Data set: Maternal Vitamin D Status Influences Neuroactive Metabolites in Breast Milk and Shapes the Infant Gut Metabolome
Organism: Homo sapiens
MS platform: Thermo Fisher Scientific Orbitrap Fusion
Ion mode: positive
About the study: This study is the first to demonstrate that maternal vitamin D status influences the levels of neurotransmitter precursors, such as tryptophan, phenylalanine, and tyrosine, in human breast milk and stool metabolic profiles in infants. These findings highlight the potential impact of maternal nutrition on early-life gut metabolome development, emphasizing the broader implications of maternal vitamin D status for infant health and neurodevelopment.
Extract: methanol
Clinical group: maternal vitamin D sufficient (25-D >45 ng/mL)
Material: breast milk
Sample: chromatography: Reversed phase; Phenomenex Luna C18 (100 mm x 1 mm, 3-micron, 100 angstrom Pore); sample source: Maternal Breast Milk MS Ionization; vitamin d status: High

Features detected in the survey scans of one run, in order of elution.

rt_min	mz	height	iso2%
11.46	255.1955	1.2e4	-
11.47	173.0808	1.2e4	-
11.48	131.9743	5.6e4	-
11.48	371.2981	5.3e4	-
11.50	197.1285	4.7e4	-
11.54	411.2223	1.4e4	-
11.54	372.3028	1.4e4	-
11.54	201.0083	2.9e4	-
11.55	229.0032	7.4e4	-
11.55	456.2800	1.4e4	-
11.56	260.1856	3.8e4	-
11.56	312.2016	2.4e4	-
11.56	196.0910	2.3e4	-
11.57	371.3662	1.7e4	-
11.57	386.2382	5.0e4	-
11.57	268.2118	1.8e4	-
11.58	358.2073	3.3e4	-
11.58	341.1807	2.7e4	-
11.58	267.1438	1.4e4	-
11.60	371.3006	6.3e4	-
11.61	223.1540	2.3e4	-
11.61	277.1281	1.4e4	-
11.61	211.5521	1.2e4	-
11.62	129.0546	1.2e5	-
11.62	262.0134	1.3e4	-
11.66	287.0807	2.2e4	-
11.67	342.2486	5.5e4	-
11.67	297.1907	5.5e4	-
11.68	409.1832	2.0e4	-
11.69	129.0546	1.2e5	-
11.70	393.2093	6.7e4	-
11.70	314.2172	2.3e4	-
11.72	430.2432	2.2e4	-
11.73	377.1451	4.8e4	-
11.74	156.0478	1.4e4	-
11.76	371.3440	1.4e4	-
11.78	355.1600	1.7e4	-
11.78	371.3677	1.5e4	-
11.78	371.3290	7.3e4	-
11.78	372.1863	2.7e4	-
11.80	371.3401	2.0e4	-
11.81	371.2910	1.4e4	-
11.82	165.9829	1.4e4	-
11.82	173.0805	1.3e4	-
11.83	371.3006	6.7e4	-
11.83	371.2818	1.2e4	-
11.84	171.1015	1.3e4	-
11.85	430.2643	2.4e4	-
11.86	217.1071	2.9e4	-
11.86	385.2066	2.0e4	-
11.86	371.2646	1.5e4	-
11.87	173.0807	1.2e4	-
11.89	129.0546	1.1e5	-
11.89	146.9613	3.8e4	-
11.89	402.2331	2.4e4	-
11.90	372.3041	1.7e4	-
11.91	462.3168	1.3e4	-
11.92	437.2353	5.6e4	-
11.94	129.0546	1.1e5	-
11.94	461.3145	9.3e4	-
11.94	114.0914	8.6e4	-
11.94	356.2279	1.8e4	-
11.94	453.2092	1.6e4	-
11.94	434.2855	1.4e4	-
11.95	386.2746	5.6e4	-
11.95	341.2169	5.2e4	-
11.95	358.2436	4.8e4	-
11.95	267.1802	4.4e4	-
11.95	592.5857	1.3e4	-
11.96	193.1435	1.5e4	-
11.97	215.1254	1.4e4	-
11.99	312.2380	3.4e4	-
11.99	238.2012	1.6e4	-
12.00	105.0336	7.3e4	-
12.01	275.0113	1.3e4	-
12.01	371.2668	1.3e4	-
12.01	171.1015	1.2e4	-
12.01	328.1966	1.2e4	-
12.01	320.0089	2.2e4	-
12.01	296.9930	1.3e4	-
12.03	118.0651	3.3e4	-
12.03	171.1015	1.3e4	-
12.05	371.3004	6.5e4	-
12.05	399.1858	2.3e4	-
12.07	416.2124	3.3e4	-
12.07	429.2326	2.0e4	-
12.07	444.2435	1.6e4	-
12.08	371.3005	5.9e4	-
12.10	446.2592	2.6e4	-
12.10	371.3661	1.7e4	-
12.10	262.1285	1.2e4	-
12.12	481.2614	3.9e4	-
12.12	371.3353	3.0e4	-
12.12	474.2904	2.3e4	-
12.12	156.1019	1.3e4	-
12.12	497.2352	1.2e4	-
12.14	477.3094	7.7e4	-
12.14	324.2016	1.8e4	-
12.15	129.0546	1.2e5	-
12.15	371.2664	1.3e4	-
12.15	171.1016	1.2e4	-
12.19	430.3007	4.1e4	-
12.19	371.3453	1.4e4	-
12.19	402.2695	4.6e4	-
12.19	117.9595	4.6e4	-
12.19	186.1489	1.3e4	-
12.20	385.2429	4.8e4	-
12.20	400.2539	1.4e4	-
12.20	372.2227	1.3e4	-
12.21	355.1962	1.2e4	-
12.22	371.3005	6.9e4	-
12.22	339.1042	2.2e4	-
12.26	356.2643	4.4e4	-
12.26	328.2329	3.8e4	-
12.27	311.2063	5.1e4	-
12.27	386.2748	1.2e4	-
12.30	116.1070	6.0e4	-
12.30	525.2874	3.3e4	-
12.30	443.2119	1.7e4	-
12.31	490.2853	3.0e4	-
12.32	473.2588	2.8e4	-
12.32	460.2384	2.4e4	-
12.32	172.1332	1.6e4	-
12.32	186.2216	1.3e4	-
12.34	518.3165	2.4e4	-
12.34	165.9829	1.7e4	-
12.35	237.1696	1.4e4	-
12.35	393.1401	1.3e4	-
12.36	371.2274	1.9e4	-
12.37	371.3282	7.0e4	-
12.38	429.2690	3.8e4	-
12.39	190.0499	3.6e4	-
12.39	371.3654	1.7e4	-
12.39	474.3267	2.7e4	-
12.39	372.3039	1.8e4	-
12.42	446.2956	3.5e4	-
12.42	371.2649	1.4e4	-
12.47	371.3000	5.7e4	-
12.48	200.1434	1.0e5	-
12.48	371.3355	4.0e4	-
12.48	412.2093	1.5e4	-
12.49	370.2434	1.4e4	-
12.50	400.2903	4.1e4	-
12.50	569.3134	2.7e4	-
12.50	534.3114	2.3e4	-
12.50	201.1467	1.6e4	-
12.50	371.2633	1.3e4	-
12.51	562.3426	2.4e4	-
12.51	517.2848	2.3e4	-
12.51	385.2429	1.4e4	-
12.52	504.2645	1.6e4	-
12.52	487.2380	1.4e4	-
12.52	171.1015	1.2e4	-
12.53	355.2326	5.7e4	-
12.54	371.2920	1.4e4	-
12.54	372.2590	5.9e4	-
12.56	371.3288	6.4e4	-
12.56	532.2959	1.4e4	-
12.57	518.3530	2.1e4	-
12.62	473.2951	3.3e4	-
12.62	281.1958	1.9e4	-
12.63	211.1441	1.5e4	-
12.64	636.4153	6.1e4	10
12.64	490.3216	2.9e4	-
12.64	608.3842	1.0e5	-
12.66	296.1830	1.9e4	-
12.66	613.3394	1.4e4	-
12.67	591.3577	9.1e4	7
12.67	371.3288	6.3e4	-
12.68	129.0546	1.1e5	-
12.68	371.3006	6.7e4	-
12.69	561.3108	1.6e4	-
12.69	186.2216	1.4e4	-
12.71	414.2696	1.5e4	-
12.71	531.2640	1.3e4	-
12.71	578.3374	2.0e4	-
12.71	371.2607	1.3e4	-
12.71	606.3687	1.2e4	-
12.72	371.2270	2.0e4	-
12.72	372.3040	1.6e4	-
12.72	326.2537	1.4e4	-
12.72	429.2690	1.2e4	-
12.73	444.3163	3.5e4	-
12.74	416.2852	5.3e4	-
12.74	548.2906	1.6e4	-
12.74	386.2383	1.5e4	-
12.75	399.2586	4.9e4	-
12.75	369.2118	1.5e4	-
12.75	251.1489	1.4e4	-
12.77	417.2885	1.4e4	-
12.78	517.3212	2.6e4	-
12.79	562.3789	1.8e4	-
12.80	635.3836	2.9e4	-
12.80	534.3477	2.7e4	-
12.81	318.1960	6.3e4	-
12.81	372.3040	1.4e4	-
12.81	363.2536	1.4e4	-
12.82	622.3632	1.3e4	-
12.85	371.3005	5.6e4	-
12.85	371.2920	1.4e4	-
12.86	129.0546	1.2e5	-
12.86	177.1274	2.1e4	-
12.88	270.0423	1.3e4	-
12.89	269.0345	1.5e4	-
12.90	325.2220	2.5e4	-
12.92	342.2487	1.4e4	-
12.92	129.0546	1.1e5	-
12.92	348.7225	1.5e4	-
12.93	370.2799	2.1e4	-
12.93	180.0672	1.4e4	-
12.94	340.2092	3.9e4	-
12.94	561.3473	2.0e4	-
12.94	578.3736	1.7e4	-
12.94	372.3041	1.6e4	-
12.95	185.0808	6.8e4	-
12.95	460.3112	5.0e4	-
12.95	443.2847	3.8e4	-
12.95	488.3424	2.9e4	-
12.95	606.4051	1.4e4	-
12.96	325.0242	3.6e4	-
12.96	323.0535	2.0e4	-
12.96	280.0267	1.7e4	-
12.96	430.2643	1.4e4	-
12.97	371.3287	7.0e4	-
12.97	139.0754	6.2e4	-
13.03	393.2642	1.2e4	-
13.06	371.3005	6.8e4	-
13.07	362.2225	2.1e4	-
13.07	209.0937	1.6e4	-
13.07	370.7355	1.2e4	-
13.09	532.3685	2.8e4	-
13.10	386.2747	2.7e4	-
13.11	504.3373	4.4e4	-
13.11	129.0546	1.1e5	-
13.12	487.3107	3.9e4	-
13.12	369.2483	3.4e4	-
13.16	129.0546	1.1e5	-
13.16	371.3650	1.3e4	-
13.16	371.2273	2.0e4	-
13.16	384.2352	1.6e4	-
13.17	371.3004	6.4e4	-
13.19	414.3059	2.1e4	-
13.20	372.3039	1.6e4	-
13.22	371.3287	7.5e4	-
13.24	274.0379	1.9e4	-
13.25	371.3005	6.7e4	-
13.25	267.1590	2.5e4	-
13.25	148.0185	1.4e4	-
13.25	371.3645	1.2e4	-
13.26	129.0546	1.1e5	-
13.26	293.1958	2.1e4	-
13.27	531.3369	3.7e4	-
13.27	239.1641	2.2e4	-
13.27	149.0709	1.6e4	-
13.27	548.3635	3.6e4	-
13.27	296.2431	3.3e4	-
13.27	257.1747	2.2e4	-
13.27	576.3946	2.1e4	-
13.28	232.1696	1.4e4	-
13.32	147.0804	9.3e4	-
13.32	413.2743	3.3e4	-
13.33	251.1853	1.1e5	-
13.33	179.1067	8.0e4	-
13.33	219.0992	2.9e4	-
13.33	296.0341	1.6e4	-
13.33	518.3165	1.3e4	-
13.33	273.1672	3.7e4	-
13.35	129.0546	1.1e5	-
13.35	458.3319	1.9e4	-
13.36	430.3007	3.4e4	-
13.36	371.2930	1.7e4	-
13.37	371.2625	1.3e4	-
13.37	400.2538	1.3e4	-
13.38	171.1016	1.4e4	-
13.39	155.9936	1.4e4	-
13.40	371.3006	7.0e4	-
13.40	371.2269	1.7e4	-
13.41	620.4203	1.5e4	-
13.42	592.3894	2.8e4	-
13.43	575.3628	3.4e4	-
13.45	254.1475	1.2e4	-
13.46	371.3404	1.5e4	-
13.46	171.1013	1.2e4	-
13.48	371.3287	6.0e4	-
13.48	371.3674	1.5e4	-
13.49	371.3005	7.1e4	-
13.49	114.0734	3.5e4	-
13.49	457.3003	3.4e4	-
13.49	265.1645	1.6e4	-
13.49	295.2114	1.6e4	-
13.49	502.3579	1.5e4	-
13.49	171.1016	1.2e4	-
13.49	128.1070	1.1e5	-
13.49	474.3268	3.5e4	-
13.51	129.0546	1.1e5	-
13.53	131.0856	1.6e4	-
13.55	636.4153	2.2e4	-
13.56	157.1336	1.5e4	-
13.57	619.3888	1.9e4	-
13.57	371.3005	6.5e4	-
13.59	111.0805	1.6e4	-
13.59	217.1071	7.1e4	-
13.59	262.1649	1.2e4	-
13.61	372.3041	1.5e4	-
13.62	239.0890	3.5e4	-
13.62	173.0808	1.9e4	-
13.62	371.2272	1.7e4	-
13.62	220.1332	1.2e4	-
13.63	332.2117	1.7e4	-
13.63	191.0914	1.5e4	-
13.64	371.3357	2.8e4	-
13.64	294.1546	1.7e4	-
13.65	518.3529	3.5e4	-
13.65	501.3265	2.9e4	-
13.65	546.3841	1.8e4	-
13.65	252.2169	1.4e4	-
13.65	277.1281	3.7e4	-
13.65	322.1859	2.2e4	-
13.65	259.1176	2.2e4	-
13.68	345.2272	1.8e4	-
13.70	165.0481	4.0e4	-
13.73	240.1594	1.7e4	-
13.73	247.0133	1.2e4	-
13.73	371.3006	6.4e4	-
13.73	117.0699	6.4e4	-
13.76	590.4100	1.6e4	-
13.76	354.2249	1.5e4	-
13.76	247.1540	1.3e4	-
13.76	299.1212	1.3e4	-
13.76	195.1016	5.0e4	-
13.76	212.1281	2.1e4	-
13.77	371.3003	5.5e4	-
13.77	545.3525	2.8e4	-
13.78	400.2902	1.3e4	-
13.79	562.3788	3.8e4	-
13.79	383.2636	1.2e4	-
13.80	243.0876	2.4e4	-
13.80	149.0961	1.5e4	-
13.80	201.9756	1.3e4	-
13.81	371.3287	5.4e4	-
13.81	165.9829	1.8e4	-
13.84	376.2374	1.2e4	-
13.87	129.0546	1.1e5	-
13.89	606.4049	2.6e4	-
13.90	283.0501	3.0e4	-
13.90	286.0583	2.5e4	-
13.91	589.3785	2.8e4	-
13.91	634.4360	1.4e4	-
13.91	284.0580	3.0e4	-
13.94	427.2898	1.8e4	-
13.94	211.0965	2.1e4	-
13.95	371.3006	6.4e4	-
13.95	444.3164	1.6e4	-
13.96	129.0546	1.1e5	-
13.96	219.1380	7.6e4	-
14.00	185.1148	1.5e4	-
14.00	142.1226	1.3e4	-
14.02	633.4043	2.4e4	-
14.03	371.3300	5.3e4	-
14.05	371.3289	5.8e4	-
14.05	223.1329	4.1e4	-
14.05	471.3159	1.9e4	-
14.06	371.3006	6.8e4	-
14.06	488.3424	2.0e4	-
14.07	129.0546	1.1e5	-
14.08	165.9829	1.7e4	-
14.09	371.3297	5.7e4	-
14.10	271.1176	2.9e4	-
14.10	528.2927	1.3e4	-
14.10	211.1329	5.2e4	-
14.10	165.0910	4.2e4	-
14.10	371.3403	1.6e4	-
14.12	339.2195	2.6e4	-
14.12	253.1070	2.2e4	-
14.12	229.1434	1.9e4	-
14.15	235.1328	1.4e4	-
14.16	570.3394	1.8e4	-
14.16	163.0390	1.7e4	-
14.17	129.0546	1.0e5	-
14.17	361.2328	3.4e4	-
14.18	515.3421	1.7e4	-
14.19	361.7346	1.3e4	-
14.20	371.2273	1.6e4	-
14.21	241.1434	1.7e4	-
14.21	369.7458	1.5e4	-
14.23	532.3686	1.9e4	-
14.25	371.3006	7.2e4	-
14.25	371.2920	1.6e4	-
14.26	129.0546	1.0e5	-
14.28	383.2456	2.3e4	-
14.29	559.3680	2.0e4	-
14.30	129.0546	1.1e5	-
14.30	371.3640	1.6e4	-
14.31	371.3290	6.0e4	-
14.32	331.2090	5.1e4	-
14.32	286.1649	1.5e4	-
14.33	326.2536	1.8e4	-
14.34	354.2850	6.9e4	-
14.35	198.1489	3.9e4	-
14.35	310.2304	3.0e4	-
